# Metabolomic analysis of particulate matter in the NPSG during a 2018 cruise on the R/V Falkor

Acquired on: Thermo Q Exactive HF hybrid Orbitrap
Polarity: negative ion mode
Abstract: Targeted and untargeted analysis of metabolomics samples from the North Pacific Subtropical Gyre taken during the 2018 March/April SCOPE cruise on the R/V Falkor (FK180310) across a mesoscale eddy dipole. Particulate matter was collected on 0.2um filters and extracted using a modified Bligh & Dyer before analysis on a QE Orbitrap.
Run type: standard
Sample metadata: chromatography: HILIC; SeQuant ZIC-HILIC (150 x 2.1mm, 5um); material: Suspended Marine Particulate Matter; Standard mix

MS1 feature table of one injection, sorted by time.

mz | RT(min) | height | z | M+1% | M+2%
129.091 | 10.93 | 1.1e5 | - | - | -
183.067 | 10.93 | 9.9e4 | - | - | -
61.036 | 10.96 | 2.1e5 | - | - | -
99.044 | 10.96 | 1.1e5 | - | - | -
118.040 | 10.98 | 5.4e5 | - | - | -
121.051 | 10.98 | 4.7e5 | - | - | -
120.056 | 10.98 | 4.7e5 | - | - | -
136.051 | 10.98 | 4.7e5 | - | - | -
157.051 | 10.98 | 4.4e5 | - | - | -
122.035 | 10.98 | 4.4e5 | - | - | -
163.062 | 10.98 | 4.0e5 | - | - | -
131.035 | 10.98 | 3.9e5 | - | - | -
133.051 | 10.98 | 3.9e5 | - | - | -
68.013 | 10.98 | 3.7e5 | - | - | -
186.078 | 10.98 | 3.5e5 | - | - | -
175.061 | 10.98 | 3.4e5 | - | - | -
150.066 | 10.98 | 3.3e5 | - | - | -
147.067 | 10.98 | 2.7e5 | - | - | -
177.077 | 10.98 | 2.4e5 | - | - | -
90.009 | 10.98 | 2.4e5 | - | - | -
121.040 | 10.98 | 2.0e5 | - | - | -
144.056 | 10.98 | 1.9e5 | - | - | -
198.078 | 10.98 | 1.8e5 | - | - | -
119.024 | 10.98 | 1.6e5 | - | - | -
202.073 | 10.98 | 1.6e5 | - | - | -
99.019 | 10.98 | 1.3e5 | - | - | -
61.010 | 10.98 | 1.3e5 | - | - | -
97.040 | 10.98 | 1.2e5 | - | - | -
203.093 | 10.98 | 1.1e5 | - | - | -
185.082 | 10.98 | 9.1e4 | - | - | -
178.036 | 10.98 | 8.2e4 | - | - | -
227.337 | 10.99 | 1.6e5 | - | - | -
158.046 | 10.99 | 7.8e4 | - | - | -
219.051 | 11.01 | 3.4e5 | - | - | -
277.130 | 11.01 | 1.0e5 | - | - | -
149.994 | 11.01 | 9.3e4 | - | - | -
287.125 | 11.01 | 9.0e4 | - | - | -
353.084 | 11.01 | 8.6e4 | - | - | -
214.832 | 11.01 | 7.9e4 | - | - | -
331.115 | 11.02 | 3.0e5 | - | - | -
135.960 | 11.02 | 9.1e4 | - | - | -
141.965 | 11.02 | 8.1e4 | - | - | -
135.982 | 11.04 | 3.1e5 | - | - | -
158.007 | 11.04 | 7.0e4 | - | - | -
134.960 | 11.05 | 4.5e5 | - | - | -
193.973 | 11.05 | 2.4e5 | - | - | -
310.898 | 11.07 | 1.6e5 | - | - | -
158.963 | 11.07 | 1.1e5 | - | - | -
60.967 | 11.08 | 5.0e5 | - | - | -
227.333 | 11.10 | 1.8e5 | - | - | -
114.972 | 11.10 | 8.1e4 | - | - | -
94.963 | 11.10 | 8.1e4 | - | - | -
61.003 | 11.11 | 3.4e5 | - | - | -
60.979 | 11.11 | 2.1e5 | - | - | -
136.978 | 11.11 | 1.8e5 | - | - | -
82.040 | 11.14 | 2.5e5 | - | - | -
166.022 | 11.14 | 2.1e5 | - | - | -
84.008 | 11.14 | 1.2e5 | - | - | -
198.078 | 11.14 | 1.0e5 | - | - | -
92.024 | 11.16 | 3.9e5 | - | - | -
65.013 | 11.16 | 3.4e5 | - | - | -
123.055 | 11.16 | 3.0e5 | - | - | -
61.027 | 11.16 | 2.5e5 | - | - | -
65.997 | 11.16 | 2.1e5 | - | - | -
66.009 | 11.16 | 1.9e5 | - | - | -
149.046 | 11.16 | 1.5e5 | - | - | -
99.019 | 11.16 | 1.1e5 | - | - | -
136.957 | 11.16 | 1.1e5 | - | - | -
230.954 | 11.16 | 1.0e5 | - | - | -
146.035 | 11.16 | 9.2e4 | - | - | -
101.034 | 11.16 | 6.9e4 | - | - | -
157.015 | 11.17 | 1.1e5 | - | - | -
60.869 | 11.20 | 5.8e5 | - | - | -
134.985 | 11.20 | 1.3e5 | - | - | -
156.942 | 11.20 | 1.0e5 | - | - | -
61.009 | 11.22 | 1.6e5 | - | - | -
60.974 | 11.22 | 1.6e5 | - | - | -
60.973 | 11.22 | 1.4e5 | - | - | -
300.924 | 11.22 | 8.7e4 | - | - | -
143.107 | 11.23 | 2.0e5 | - | - | -
311.897 | 11.23 | 1.2e5 | - | - | -
158.963 | 11.25 | 1.1e5 | - | - | -
174.974 | 11.25 | 1.0e5 | - | - | -
196.025 | 11.25 | 9.0e4 | - | - | -
61.017 | 11.26 | 4.9e5 | - | - | -
95.979 | 11.26 | 3.1e5 | - | - | -
105.935 | 11.26 | 2.6e5 | - | - | -
122.035 | 11.26 | 2.2e5 | - | - | -
60.869 | 11.28 | 4.6e5 | - | - | -
174.940 | 11.29 | 2.2e5 | - | - | -
150.958 | 11.29 | 1.9e5 | - | - | -
117.003 | 11.29 | 1.0e5 | - | - | -
146.071 | 11.31 | 1.1e5 | - | - | -
89.023 | 11.31 | 8.7e4 | - | - | -
100.039 | 11.32 | 9.4e4 | - | - | -
185.082 | 11.32 | 9.2e4 | - | - | -
263.912 | 11.32 | 7.2e4 | - | - | -
60.967 | 11.34 | 4.1e5 | - | - | -
134.985 | 11.34 | 1.3e5 | - | - | -
117.091 | 11.34 | 9.8e4 | - | - | -
76.997 | 11.35 | 1.5e5 | - | - | -
74.024 | 11.35 | 1.4e5 | - | - | -
172.062 | 11.35 | 1.4e5 | - | - | -
121.040 | 11.35 | 1.4e5 | - | - | -
194.969 | 11.35 | 1.3e5 | - | - | -
225.089 | 11.35 | 1.2e5 | - | - | -
160.051 | 11.35 | 1.2e5 | - | - | -
96.056 | 11.35 | 1.1e5 | - | - | -
92.024 | 11.37 | 4.6e5 | - | - | -
82.029 | 11.37 | 4.6e5 | - | - | -
105.045 | 11.37 | 4.3e5 | - | - | -
134.035 | 11.37 | 3.2e5 | - | - | -
560.876 | 11.37 | 3.1e5 | - | - | -
122.035 | 11.37 | 3.0e5 | - | - | -
81.045 | 11.37 | 3.0e5 | - | - | -
65.997 | 11.37 | 2.9e5 | - | - | -
61.027 | 11.37 | 2.8e5 | - | - | -
110.035 | 11.37 | 2.4e5 | - | - | -
189.077 | 11.37 | 2.0e5 | - | - | -
93.008 | 11.37 | 1.7e5 | - | - | -
97.040 | 11.37 | 1.6e5 | - | - | -
137.035 | 11.37 | 1.4e5 | - | - | -
145.051 | 11.38 | 6.3e5 | - | - | -
65.013 | 11.38 | 4.5e5 | - | - | -
136.051 | 11.38 | 4.0e5 | - | - | -
66.009 | 11.38 | 3.2e5 | - | - | -
562.875 | 11.38 | 1.7e5 | - | - | -
90.009 | 11.38 | 1.2e5 | - | - | -
311.398 | 11.38 | 1.0e5 | - | - | -
134.987 | 11.38 | 7.5e4 | - | - | -
175.061 | 11.40 | 2.4e5 | - | - | -
95.024 | 11.40 | 2.3e5 | - | - | -
111.055 | 11.40 | 1.6e5 | - | - | -
202.073 | 11.40 | 1.3e5 | - | - | -
60.974 | 11.41 | 1.5e5 | - | - | -
83.993 | 11.41 | 1.1e5 | - | - | -
215.092 | 11.41 | 9.3e4 | - | - | -
80.011 | 11.41 | 9.0e4 | - | - | -
214.048 | 11.44 | 2.5e5 | - | - | -
311.897 | 11.44 | 9.4e4 | - | - | -
212.834 | 11.44 | 8.0e4 | - | - | -
61.027 | 11.47 | 1.8e5 | - | - | -
312.896 | 11.47 | 8.2e4 | - | - | -
94.963 | 11.49 | 1.3e5 | - | - | -
120.056 | 11.50 | 5.1e5 | - | - | -
131.035 | 11.50 | 3.5e5 | - | - | -
90.009 | 11.50 | 2.3e5 | - | - | -
184.062 | 11.50 | 1.2e5 | - | - | -
310.898 | 11.50 | 1.2e5 | - | - | -
213.073 | 11.50 | 1.0e5 | - | - | -
185.082 | 11.50 | 9.0e4 | - | - | -
214.832 | 11.50 | 8.9e4 | - | - | -
101.023 | 11.52 | 1.2e5 | - | - | -
189.077 | 11.55 | 1.9e5 | - | - | -
149.046 | 11.55 | 1.8e5 | - | - | -
127.039 | 11.55 | 1.4e5 | - | - | -
190.073 | 11.55 | 1.1e5 | - | - | -
142.962 | 11.55 | 1.1e5 | - | - | -
249.971 | 11.55 | 1.1e5 | - | - | -
66.009 | 11.56 | 2.5e5 | - | - | -
65.997 | 11.56 | 2.4e5 | - | - | -
121.040 | 11.56 | 1.8e5 | - | - | -
75.008 | 11.56 | 1.4e5 | - | - | -
311.399 | 11.56 | 1.1e5 | - | - | -
146.035 | 11.56 | 1.0e5 | - | - | -
108.056 | 11.56 | 9.7e4 | - | - | -
351.041 | 11.58 | 4.5e5 | - | - | -
208.949 | 11.58 | 1.6e5 | - | - | -
128.034 | 11.62 | 4.9e5 | - | - | -
134.035 | 11.62 | 3.7e5 | - | - | -
60.947 | 11.62 | 3.0e5 | - | - | -
61.036 | 11.62 | 2.3e5 | - | - | -
162.066 | 11.62 | 2.1e5 | - | - | -
198.078 | 11.62 | 1.5e5 | - | - | -
188.023 | 11.62 | 1.4e5 | - | - | -
74.024 | 11.62 | 1.3e5 | - | - | -
133.059 | 11.62 | 9.4e4 | - | - | -
102.055 | 11.65 | 4.2e5 | - | - | -
117.003 | 11.65 | 1.6e5 | - | - | -
134.987 | 11.65 | 1.1e5 | - | - | -
171.138 | 11.65 | 9.0e4 | - | - | -
124.051 | 11.67 | 2.2e5 | - | - | -
244.016 | 11.67 | 2.1e5 | - | - | -
85.028 | 11.67 | 1.8e5 | - | - | -
78.918 | 11.67 | 1.5e5 | - | - | -
152.970 | 11.67 | 8.8e4 | - | - | -
60.983 | 11.68 | 5.3e5 | - | - | -
68.013 | 11.68 | 4.5e5 | - | - | -
92.024 | 11.68 | 4.3e5 | - | - | -
161.045 | 11.68 | 4.1e5 | - | - | -
173.045 | 11.68 | 2.9e5 | - | - | -
114.019 | 11.68 | 1.9e5 | - | - | -
187.062 | 11.68 | 1.6e5 | - | - | -
134.071 | 11.68 | 1.0e5 | - | - | -
60.870 | 11.70 | 4.5e5 | - | - | -
130.040 | 11.70 | 4.4e5 | - | - | -
121.051 | 11.70 | 4.3e5 | - | - | -
61.017 | 11.70 | 4.2e5 | - | - | -
131.035 | 11.70 | 3.7e5 | - | - | -
186.078 | 11.70 | 2.5e5 | - | - | -
